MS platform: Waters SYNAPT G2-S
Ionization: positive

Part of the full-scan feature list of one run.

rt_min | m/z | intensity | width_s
12.96 | 182.132 | 2.4e2 | 16
12.96 | 135.110 | 2.1e2 | 38
12.99 | 181.121 | 4.3e2 | 13
12.99 | 701.436 | 4.2e2 | 33
12.99 | 672.538 | 3.7e2 | 13
12.99 | 283.077 | 3.7e2 | 41
12.99 | 72.930 | 3.1e2 | 45
12.99 | 459.283 | 2.8e2 | 21
13.02 | 102.947 | 4.2e2 | 41
13.02 | 664.476 | 4.1e2 | 40
13.02 | 523.483 | 4.0e2 | 99
13.02 | 169.102 | 3.6e2 | 76
13.02 | 413.295 | 3.6e2 | 21
13.02 | 183.117 | 3.2e2 | 23
13.02 | 284.237 | 2.9e2 | 48
13.02 | 91.497 | 2.8e2 | 36
13.02 | 140.989 | 2.8e2 | 17
13.02 | 717.529 | 2.7e2 | 21
13.02 | 72.073 | 2.5e2 | 23
13.02 | 246.859 | 2.2e2 | 15
13.05 | 236.164 | 4.1e2 | 26
13.05 | 127.973 | 4.0e2 | 29
13.05 | 522.609 | 3.8e2 | 37
13.05 | 698.616 | 3.5e2 | 9
13.05 | 220.151 | 3.3e2 | 32
13.05 | 108.061 | 2.8e2 | 25
13.05 | 675.540 | 2.6e2 | 31
13.05 | 259.164 | 2.2e2 | 30
13.11 | 101.957 | 3.8e2 | 60
13.11 | 168.107 | 3.5e2 | 26
13.11 | 137.957 | 3.4e2 | 34
13.11 | 218.099 | 3.1e2 | 32
13.11 | 249.180 | 3.1e2 | 61
13.11 | 222.168 | 2.6e2 | 15
13.11 | 180.108 | 2.6e2 | 17
13.11 | 270.143 | 2.5e2 | 17
13.11 | 207.131 | 2.4e2 | 13
13.11 | 207.119 | 2.2e2 | 21
13.11 | 147.085 | 2.2e2 | 15
13.14 | 177.071 | 3.0e2 | 64
13.14 | 229.138 | 3.0e2 | 55
13.14 | 312.326 | 2.8e2 | 41
13.14 | 96.073 | 2.8e2 | 25
13.14 | 142.976 | 2.5e2 | 17
13.14 | 161.090 | 2.2e2 | 13
13.14 | 195.134 | 1.9e2 | 13
13.18 | 284.296 | 3.6e2 | 29
13.18 | 685.457 | 3.3e2 | 28
13.18 | 354.287 | 3.1e2 | 56
13.18 | 752.610 | 2.9e2 | 38
13.18 | 227.101 | 2.8e2 | 23
13.18 | 138.966 | 2.5e2 | 41
13.18 | 99.048 | 2.4e2 | 27
13.18 | 228.121 | 2.0e2 | 13
13.21 | 96.049 | 4.1e2 | 17
13.21 | 174.072 | 4.0e2 | 60
13.21 | 338.343 | 3.8e2 | 97
13.21 | 114.084 | 3.0e2 | 54
13.21 | 167.981 | 2.4e2 | 19
13.21 | 557.300 | 2.4e2 | 11
13.21 | 824.351 | 2.4e2 | 25
13.21 | 635.399 | 2.3e2 | 21
13.24 | 665.032 | 3.9e2 | 32
13.24 | 156.127 | 3.7e2 | 17
13.24 | 663.449 | 3.7e2 | 29
13.24 | 160.080 | 3.0e2 | 53
13.24 | 561.245 | 2.5e2 | 46
13.24 | 199.175 | 2.0e2 | 27
13.28 | 147.072 | 3.6e2 | 78
13.28 | 256.128 | 3.4e2 | 65
13.28 | 182.126 | 3.0e2 | 17
13.28 | 701.433 | 2.7e2 | 43
13.28 | 607.408 | 2.6e2 | 17
13.28 | 483.188 | 2.6e2 | 36
13.28 | 885.693 | 2.5e2 | 17
13.28 | 112.088 | 2.3e2 | 21
13.28 | 507.201 | 2.3e2 | 21
13.28 | 520.347 | 2.2e2 | 17
13.33 | 127.080 | 3.8e2 | 38
13.33 | 232.151 | 3.6e2 | 42
13.33 | 483.375 | 2.8e2 | 19
13.37 | 137.958 | 2.8e2 | 27
13.40 | 350.256 | 3.3e2 | 53
13.40 | 537.500 | 3.1e2 | 55
13.40 | 435.206 | 2.9e2 | 40
13.40 | 178.091 | 2.4e2 | 21
13.40 | 793.537 | 1.8e2 | 17
13.43 | 225.107 | 2.6e2 | 33
13.43 | 174.143 | 2.6e2 | 32
13.43 | 139.101 | 2.5e2 | 15
13.43 | 141.107 | 2.4e2 | 38
13.47 | 180.107 | 3.7e2 | 27
13.47 | 105.027 | 3.1e2 | 44
13.47 | 147.085 | 2.9e2 | 31
13.47 | 84.073 | 2.4e2 | 29
13.47 | 133.079 | 2.4e2 | 29
13.47 | 111.048 | 2.2e2 | 23
13.50 | 247.164 | 4.0e2 | 87
13.50 | 665.558 | 3.5e2 | 29
13.50 | 591.231 | 3.4e2 | 31
13.50 | 283.078 | 2.6e2 | 11
13.50 | 789.632 | 2.5e2 | 15
13.50 | 181.117 | 2.1e2 | 17
13.50 | 637.437 | 1.7e2 | 17
13.55 | 154.091 | 4.2e2 | 25
13.55 | 162.081 | 4.0e2 | 36
13.55 | 162.070 | 3.5e2 | 36
13.55 | 483.383 | 2.7e2 | 32
13.55 | 747.574 | 2.4e2 | 23
13.59 | 178.128 | 3.1e2 | 87
13.59 | 244.129 | 3.1e2 | 13
13.59 | 371.230 | 2.6e2 | 25
13.59 | 214.136 | 2.0e2 | 21
13.62 | 537.179 | 3.6e2 | 29
13.62 | 150.060 | 3.0e2 | 40
13.62 | 117.063 | 2.5e2 | 19
13.62 | 123.072 | 2.4e2 | 29
13.65 | 142.091 | 3.4e2 | 29
13.65 | 233.070 | 3.2e2 | 15
13.65 | 165.073 | 2.8e2 | 17
13.65 | 678.463 | 2.8e2 | 38
13.65 | 469.360 | 2.5e2 | 11
13.65 | 260.159 | 2.2e2 | 61
13.65 | 94.057 | 1.9e2 | 15
13.69 | 706.545 | 3.4e2 | 17
13.69 | 136.067 | 3.4e2 | 57
13.69 | 932.804 | 3.3e2 | 17
13.69 | 384.271 | 3.1e2 | 19
13.69 | 214.249 | 2.6e2 | 25
13.69 | 283.261 | 2.6e2 | 19
13.69 | 841.326 | 2.5e2 | 27
13.72 | 121.057 | 3.6e2 | 50
13.72 | 241.116 | 3.5e2 | 42
13.72 | 788.638 | 3.2e2 | 11
13.72 | 675.532 | 2.9e2 | 23
13.72 | 195.155 | 2.8e2 | 29
13.72 | 367.266 | 2.6e2 | 15
13.72 | 246.143 | 2.5e2 | 17
13.72 | 242.111 | 2.5e2 | 11
13.72 | 102.947 | 2.3e2 | 27
13.78 | 698.617 | 3.9e2 | 38
13.78 | 123.068 | 3.4e2 | 11
13.78 | 191.107 | 3.3e2 | 25
13.81 | 255.132 | 3.4e2 | 25
13.81 | 523.350 | 3.3e2 | 15
13.81 | 649.440 | 3.0e2 | 13
13.81 | 152.087 | 2.9e2 | 15
13.81 | 166.103 | 2.7e2 | 19
13.81 | 274.174 | 2.4e2 | 13
13.81 | 751.590 | 2.2e2 | 21
13.84 | 96.048 | 4.2e2 | 28
13.84 | 132.048 | 4.0e2 | 119
13.84 | 135.085 | 3.9e2 | 56
13.84 | 108.061 | 3.7e2 | 37
13.84 | 222.131 | 3.4e2 | 38
13.84 | 137.085 | 3.3e2 | 45
13.84 | 222.168 | 3.2e2 | 42
13.84 | 597.098 | 3.0e2 | 38
13.84 | 661.485 | 2.7e2 | 13
13.88 | 458.288 | 4.2e2 | 29
13.88 | 205.116 | 4.1e2 | 38
13.88 | 206.100 | 4.0e2 | 19
13.88 | 283.077 | 2.6e2 | 13
13.88 | 145.948 | 2.6e2 | 30
13.88 | 704.575 | 2.3e2 | 13
13.91 | 258.144 | 4.2e2 | 25
13.91 | 139.099 | 3.3e2 | 45
13.91 | 111.060 | 2.8e2 | 13
13.91 | 96.073 | 2.7e2 | 9
13.91 | 205.104 | 2.5e2 | 23
13.91 | 247.124 | 2.4e2 | 13
13.91 | 69.037 | 2.1e2 | 29
13.97 | 272.160 | 3.6e2 | 40
13.97 | 245.146 | 3.6e2 | 11
13.97 | 146.065 | 3.2e2 | 122
13.97 | 84.048 | 2.9e2 | 45
13.97 | 113.083 | 2.8e2 | 28
13.97 | 192.142 | 2.5e2 | 56
13.97 | 227.101 | 2.4e2 | 25
13.97 | 609.380 | 2.2e2 | 15
14.00 | 174.143 | 4.1e2 | 41
14.00 | 654.625 | 3.9e2 | 15
14.00 | 228.122 | 3.5e2 | 19
14.00 | 133.069 | 3.5e2 | 46
14.00 | 156.107 | 3.1e2 | 23
14.03 | 285.092 | 4.1e2 | 40
14.03 | 160.081 | 3.4e2 | 21
14.03 | 817.577 | 3.4e2 | 27
14.03 | 111.048 | 3.0e2 | 27
14.03 | 115.957 | 3.0e2 | 15
14.03 | 154.093 | 2.5e2 | 17
14.03 | 561.244 | 2.4e2 | 19
14.03 | 141.005 | 2.3e2 | 13
14.03 | 327.228 | 2.2e2 | 19
14.03 | 535.265 | 2.1e2 | 17
14.03 | 262.175 | 2.0e2 | 10
14.06 | 138.059 | 4.2e2 | 32
14.06 | 146.974 | 4.1e2 | 128
14.06 | 620.526 | 4.0e2 | 26
14.06 | 789.630 | 3.3e2 | 37
